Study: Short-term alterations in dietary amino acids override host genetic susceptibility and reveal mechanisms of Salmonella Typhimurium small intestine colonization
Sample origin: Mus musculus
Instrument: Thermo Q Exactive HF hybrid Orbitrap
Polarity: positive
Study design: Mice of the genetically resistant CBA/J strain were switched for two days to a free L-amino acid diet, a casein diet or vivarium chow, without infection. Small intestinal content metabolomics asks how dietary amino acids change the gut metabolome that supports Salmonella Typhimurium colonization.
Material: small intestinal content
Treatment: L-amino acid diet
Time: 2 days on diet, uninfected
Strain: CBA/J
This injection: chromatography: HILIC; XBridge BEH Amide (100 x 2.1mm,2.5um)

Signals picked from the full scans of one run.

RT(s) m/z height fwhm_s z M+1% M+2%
364 298.1477 5.9e5 10 - - -
365 138.1026 2.2e6 2 - - -
365 119.0896 3.5e6 4 1 2 -
365 494.8115 7.7e5 1 - - -
365 119.0491 1.6e6 3 - - -
366 138.1027 2.1e6 3 1 9 -
366 795.4304 6.6e5 4 1 47 14
366 859.4251 5.3e5 4 1 57 -
366 80.1313 3.8e6 6 1 5 -
366 368.1532 2.7e6 7 - - -
366 123.0552 7.3e5 12 - - -
366 330.2021 7.1e5 13 - - -
366 357.2130 6.8e5 9 - - -
366 304.1866 5.1e5 4 - - -
366 255.0975 1.7e6 6 - - -
366 359.2286 8.2e5 4 - - -
366 404.1927 1.3e6 5 1 26 -
366 456.2814 4.6e5 7 - - -
367 73.0841 7.2e5 2 - - -
367 160.0969 3.8e6 3 1 8 -
367 187.1078 3.0e6 1 - - -
367 174.1126 2.0e6 2 - - -
367 189.1234 1.8e6 2 1 9 -
367 289.1393 1.2e6 4 1 16 -
367 316.1866 9.5e5 7 - - -
367 285.1556 7.6e5 4 1 16 -
367 345.2131 7.1e5 5 - - -
367 337.0793 4.6e5 5 - - -
367 310.1283 3.2e6 6 1 16 -
367 272.1433 8.7e5 5 - - -
367 294.1545 7.7e5 6 - - -
367 148.0605 4.6e5 4 - - -
367 333.1555 4.6e5 6 - - -
367 516.2990 4.5e5 5 - - -
367 260.1605 4.5e5 8 - - -
368 592.3088 1.5e6 3 1 28 8
368 138.0550 1.3e6 2 - - -
368 426.1745 9.9e5 5 1 21 -
368 186.0874 6.3e5 3 - - -
368 375.2236 4.6e5 6 - - -
